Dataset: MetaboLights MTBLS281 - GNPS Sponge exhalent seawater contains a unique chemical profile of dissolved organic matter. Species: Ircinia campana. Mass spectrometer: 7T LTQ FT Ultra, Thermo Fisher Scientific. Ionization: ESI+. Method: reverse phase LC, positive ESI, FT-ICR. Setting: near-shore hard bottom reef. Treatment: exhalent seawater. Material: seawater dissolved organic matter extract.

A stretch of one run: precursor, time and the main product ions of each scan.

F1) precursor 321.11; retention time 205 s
193.061 (2), 207.233 (2), 231.094 (3), 245.165 (2), 247.098 (4), 248.261 (3), 257.245 (4), 258.209 (3), 258.993 (13), 260.113 (3), 261.080 (7), 261.988 (5), 275.108 (20), 276.186 (12), 277.143 (21), 278.216 (6), 279.120 (3), 285.168 (8), 286.099 (3), 289.127 (3), 291.066 (4), 292.127 (2), 293.025 (5), 303.100 (100), 304.014 (22)

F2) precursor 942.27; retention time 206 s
283.324 (41), 301.375 (65), 401.370 (31), 418.327 (28), 449.975 (48), 493.444 (29), 502.738 (29), 590.404 (65), 605.365 (36), 618.710 (58), 621.491 (66), 672.923 (48), 676.388 (52), 719.433 (100), 734.742 (30), 753.070 (29), 804.963 (82), 810.471 (40), 811.328 (75), 826.581 (55), 851.061 (36), 853.283 (40), 896.975 (76), 897.702 (82), 898.579 (39), 923.268 (48), 923.813 (33), 924.319 (90)

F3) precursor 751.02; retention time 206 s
328.223 (6), 345.058 (10), 372.099 (8), 396.397 (8), 476.382 (12), 509.388 (7), 511.141 (10), 523.894 (6), 531.883 (5), 560.178 (6), 592.961 (10), 602.198 (7), 606.409 (5), 637.445 (6), 638.630 (8), 664.262 (7), 688.226 (20), 689.206 (18), 690.193 (16), 696.832 (12), 704.249 (7), 705.352 (8), 706.403 (18), 707.222 (23), 715.356 (19), 732.133 (68), 733.102 (100), 734.145 (19)

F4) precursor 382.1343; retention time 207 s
250.153 (3), 278.061 (3), 280.203 (2), 300.023 (3), 310.284 (2), 318.112 (4), 320.046 (7), 321.217 (4), 322.190 (8), 336.146 (13), 336.998 (3), 338.124 (11), 346.070 (15), 347.099 (4), 350.144 (5), 354.149 (3), 364.065 (100), 365.153 (17)

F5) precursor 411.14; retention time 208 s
261.910 (3), 279.207 (2), 321.133 (2), 322.133 (2), 323.083 (3), 347.132 (4), 349.150 (8), 350.161 (4), 352.151 (2), 357.253 (4), 365.098 (14), 366.152 (5), 367.188 (13), 368.354 (3), 374.127 (2), 375.003 (14), 376.090 (4), 383.188 (4), 392.142 (11), 393.075 (100), 394.012 (25)

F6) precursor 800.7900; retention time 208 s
402.062 (7), 405.487 (15), 430.096 (5), 435.843 (5), 462.196 (8), 484.167 (10), 527.086 (6), 587.317 (7), 607.009 (5), 626.163 (7), 658.520 (5), 722.675 (6), 729.140 (6), 736.809 (6), 738.193 (13), 739.384 (7), 754.909 (6), 756.306 (16), 757.393 (7), 764.185 (15), 765.140 (10), 770.840 (7), 777.223 (9), 782.072 (100), 783.151 (46), 784.348 (8), 791.037 (9), 792.121 (9)

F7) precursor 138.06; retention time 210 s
72.014 (3), 81.979 (8), 83.036 (3), 92.881 (4), 95.970 (68), 97.051 (14), 108.850 (6), 109.972 (36), 111.017 (24), 119.977 (37), 120.887 (100)

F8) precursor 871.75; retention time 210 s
310.305 (8), 335.844 (8), 379.927 (15), 413.253 (10), 420.377 (13), 440.974 (11), 448.411 (21), 459.951 (8), 474.012 (9), 476.066 (18), 479.245 (9), 492.072 (8), 493.117 (8), 541.085 (7), 567.284 (6), 623.723 (16), 642.381 (11), 656.340 (7), 670.105 (10), 684.036 (9), 694.153 (13), 719.554 (14), 748.993 (13), 808.424 (12), 827.138 (23), 835.132 (27), 853.286 (100), 854.104 (42)

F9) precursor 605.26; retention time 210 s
294.292 (2), 310.384 (2), 341.169 (4), 425.294 (3), 430.991 (4), 478.344 (2), 490.153 (3), 501.221 (3), 513.269 (3), 517.211 (4), 523.139 (3), 524.975 (7), 531.260 (4), 541.035 (4), 542.161 (2), 543.220 (5), 551.859 (4), 560.064 (6), 561.056 (16), 562.190 (11), 568.797 (18), 569.354 (7), 570.142 (7), 573.398 (3), 577.846 (5), 587.183 (100), 588.164 (28), 589.218 (3)

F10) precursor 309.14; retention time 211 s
192.106 (2), 206.003 (2), 219.098 (4), 221.101 (2), 221.976 (3), 230.017 (3), 235.860 (2), 237.094 (2), 245.037 (6), 246.256 (3), 247.242 (9), 248.235 (3), 249.119 (6), 250.110 (6), 262.150 (3), 263.081 (14), 264.129 (10), 265.066 (16), 266.154 (3), 267.140 (2), 271.988 (2), 272.981 (13), 274.000 (3), 279.107 (2), 281.089 (8), 290.143 (15), 291.087 (100), 292.109 (21)

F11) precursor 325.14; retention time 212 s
235.055 (3), 263.054 (7), 264.052 (2), 265.135 (8), 268.056 (22), 269.114 (30), 279.131 (15), 280.208 (4), 281.077 (13), 282.125 (3), 289.051 (12), 297.082 (5), 307.004 (100), 308.063 (14)

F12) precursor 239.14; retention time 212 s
151.138 (4), 153.068 (4), 163.183 (2), 164.016 (2), 165.059 (3), 167.972 (4), 176.221 (2), 177.029 (6), 178.087 (3), 179.101 (15), 180.135 (8), 181.091 (4), 183.094 (3), 192.074 (2), 193.012 (21), 194.137 (4), 194.996 (12), 196.136 (2), 197.044 (7), 203.044 (7), 207.024 (5), 210.189 (3), 211.101 (6), 220.141 (5), 221.019 (100), 222.069 (32), 230.053 (4)

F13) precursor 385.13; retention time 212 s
285.869 (2), 297.023 (2), 305.131 (5), 321.185 (2), 323.157 (8), 326.254 (4), 339.059 (11), 341.236 (9), 342.060 (4), 349.036 (13), 349.979 (4), 357.041 (3), 367.088 (100), 368.122 (23), 376.818 (2)

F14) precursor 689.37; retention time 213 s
291.333 (4), 304.086 (4), 340.181 (4), 355.349 (4), 529.215 (6), 544.369 (6), 581.483 (6), 583.896 (6), 591.045 (6), 601.479 (7), 609.278 (8), 613.336 (5), 625.174 (12), 627.335 (15), 636.311 (7), 642.389 (7), 644.233 (17), 645.231 (29), 646.277 (19), 653.090 (16), 654.037 (19), 658.978 (5), 662.162 (7), 669.102 (5), 671.066 (100), 672.101 (59), 679.706 (9), 680.225 (6)

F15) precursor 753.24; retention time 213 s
316.224 (13), 325.110 (7), 327.160 (11), 339.108 (8), 369.139 (10), 437.234 (6), 481.128 (7), 482.283 (6), 495.357 (10), 533.260 (7), 550.520 (6), 593.000 (6), 595.225 (14), 619.095 (7), 626.825 (6), 653.177 (9), 672.771 (15), 691.165 (9), 694.182 (6), 700.104 (6), 700.731 (11), 703.320 (10), 709.186 (23), 716.942 (35), 718.193 (14), 735.137 (100), 736.041 (31), 737.249 (8)

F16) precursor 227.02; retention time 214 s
84.976 (3), 112.965 (3), 137.902 (6), 142.013 (2), 149.069 (3), 150.994 (3), 153.108 (5), 155.077 (2), 163.060 (3), 166.083 (5), 167.065 (9), 168.030 (12), 179.016 (3), 180.021 (9), 180.923 (15), 182.084 (8), 183.148 (6), 183.908 (3), 185.014 (4), 190.022 (3), 191.147 (14), 194.219 (5), 195.908 (3), 199.071 (13), 208.098 (60), 209.018 (100), 210.038 (21), 218.269 (3)

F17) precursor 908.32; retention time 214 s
291.235 (18), 456.029 (13), 498.303 (14), 501.253 (18), 519.075 (11), 584.355 (16), 586.170 (22), 615.304 (15), 659.258 (17), 700.784 (11), 718.431 (32), 719.476 (30), 773.989 (18), 774.529 (25), 806.287 (11), 821.304 (24), 825.423 (31), 826.247 (21), 832.158 (11), 839.626 (17), 845.148 (10), 854.355 (25), 864.037 (33), 870.093 (18), 872.146 (17), 875.335 (17), 890.030 (100), 891.081 (19)

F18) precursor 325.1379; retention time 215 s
227.044 (2), 236.039 (4), 252.211 (4), 262.091 (4), 264.120 (8), 266.064 (9), 268.140 (4), 269.114 (10), 270.086 (4), 271.951 (2), 280.072 (12), 281.057 (5), 282.097 (15), 290.054 (13), 291.111 (2), 294.045 (3), 298.082 (4), 308.051 (100), 309.028 (21)

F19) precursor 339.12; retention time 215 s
251.291 (2), 261.145 (2), 265.062 (2), 275.053 (3), 277.084 (6), 279.084 (4), 293.068 (12), 294.096 (4), 295.141 (11), 303.061 (11), 304.189 (3), 311.015 (4), 320.112 (4), 321.035 (100), 321.997 (15), 329.845 (3)

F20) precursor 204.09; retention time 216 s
84.056 (3), 109.941 (3), 125.904 (44), 130.133 (2), 136.089 (2), 137.968 (9), 142.122 (2), 143.040 (3), 144.147 (10), 157.953 (10), 161.966 (12), 167.972 (27), 172.059 (5), 174.197 (7), 175.953 (22), 185.985 (100), 187.006 (7), 195.060 (5)

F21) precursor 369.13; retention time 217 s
128.056 (3), 208.095 (2), 280.176 (2), 290.040 (2), 305.151 (3), 306.068 (3), 307.150 (6), 308.080 (5), 309.160 (5), 310.137 (3), 322.210 (3), 323.119 (7), 324.067 (6), 325.174 (10), 326.059 (3), 332.215 (4), 333.035 (14), 334.015 (3), 340.992 (4), 350.128 (24), 351.096 (100), 352.067 (24)

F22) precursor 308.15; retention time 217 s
206.115 (4), 219.256 (3), 220.134 (6), 232.096 (3), 233.126 (3), 234.122 (4), 236.092 (3), 244.140 (6), 245.055 (3), 246.106 (8), 247.083 (6), 248.095 (8), 249.204 (4), 250.098 (3), 254.233 (3), 262.068 (14), 263.113 (13), 264.095 (16), 265.154 (6), 271.125 (3), 271.995 (10), 273.097 (3), 277.019 (4), 279.139 (4), 280.183 (10), 289.153 (23), 290.102 (100), 291.072 (35)

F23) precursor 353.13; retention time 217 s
247.135 (2), 263.112 (4), 265.231 (3), 273.090 (2), 289.152 (4), 290.159 (3), 291.078 (11), 292.122 (4), 293.117 (4), 299.263 (2), 306.232 (3), 307.086 (11), 308.210 (6), 309.220 (9), 310.278 (3), 317.049 (15), 324.962 (6), 334.085 (16), 335.089 (100), 336.116 (18), 344.082 (4)

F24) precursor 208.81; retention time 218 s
110.035 (5), 126.110 (4), 135.047 (5), 136.074 (9), 137.033 (4), 137.971 (6), 139.053 (3), 148.042 (10), 149.103 (11), 150.026 (7), 152.013 (8), 153.125 (3), 162.025 (19), 163.055 (22), 164.107 (18), 164.984 (17), 166.131 (10), 167.059 (9), 167.989 (8), 176.125 (4), 178.173 (7), 179.007 (5), 180.010 (29), 181.044 (23), 185.051 (4), 190.064 (82), 190.959 (100), 192.206 (12)

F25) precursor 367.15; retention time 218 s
268.209 (2), 277.260 (2), 287.145 (4), 288.202 (2), 295.160 (2), 303.038 (3), 304.054 (4), 305.089 (8), 306.077 (5), 307.063 (7), 308.126 (5), 309.162 (2), 313.077 (4), 320.168 (5), 321.077 (16), 322.161 (11), 323.131 (15), 324.041 (2), 330.210 (2), 331.112 (14), 332.018 (4), 339.186 (3), 348.109 (34), 349.047 (100), 350.061 (31)

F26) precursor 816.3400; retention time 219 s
333.147 (7), 370.188 (11), 372.324 (7), 390.015 (7), 409.656 (7), 428.388 (9), 444.229 (8), 449.831 (6), 468.415 (7), 479.865 (8), 501.203 (11), 583.329 (6), 639.137 (15), 683.315 (10), 736.093 (15), 754.378 (11), 756.460 (12), 762.739 (11), 763.367 (8), 772.161 (31), 773.722 (10), 780.077 (31), 785.252 (9), 786.218 (10), 792.363 (10), 798.069 (100), 799.051 (31), 799.756 (9)

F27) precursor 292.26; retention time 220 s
128.038 (100), 128.978 (90), 204.086 (3), 214.004 (2), 218.246 (2), 220.099 (3), 228.161 (2), 230.153 (4), 231.146 (3), 232.039 (8), 233.024 (3), 246.077 (10), 247.190 (6), 248.101 (16), 249.237 (2), 256.216 (6), 257.140 (2), 262.127 (3), 264.068 (8), 265.212 (2), 274.065 (63), 275.072 (16)

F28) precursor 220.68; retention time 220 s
135.063 (4), 136.060 (3), 147.171 (6), 149.060 (5), 157.998 (6), 159.101 (3), 160.063 (6), 161.002 (14), 161.919 (8), 162.870 (3), 165.012 (4), 169.854 (5), 173.991 (16), 175.068 (49), 176.028 (18), 177.105 (25), 178.079 (18), 179.031 (9), 185.026 (4), 190.026 (9), 191.050 (5), 192.066 (13), 193.044 (18), 202.010 (61), 202.966 (100), 204.039 (14), 205.094 (5), 205.843 (5)

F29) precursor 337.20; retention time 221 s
128.036 (20), 234.191 (2), 246.982 (2), 249.035 (3), 250.035 (2), 264.121 (3), 273.057 (3), 274.092 (3), 275.052 (7), 276.128 (4), 277.164 (6), 278.240 (3), 289.191 (2), 291.024 (15), 292.094 (8), 293.021 (17), 294.197 (4), 301.105 (18), 302.132 (3), 307.214 (3), 309.012 (4), 319.128 (100), 320.061 (33)

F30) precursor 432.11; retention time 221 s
306.137 (3), 328.085 (3), 332.240 (5), 343.199 (3), 344.213 (3), 351.133 (3), 352.073 (7), 360.173 (4), 368.213 (7), 369.119 (7), 370.132 (7), 371.147 (7), 372.217 (5), 373.400 (2), 379.123 (4), 386.064 (15), 387.161 (7), 388.199 (26), 389.134 (6), 396.254 (15), 397.057 (16), 399.206 (4), 404.158 (4), 413.218 (31), 414.143 (100), 415.049 (50), 416.072 (3), 423.282 (8)
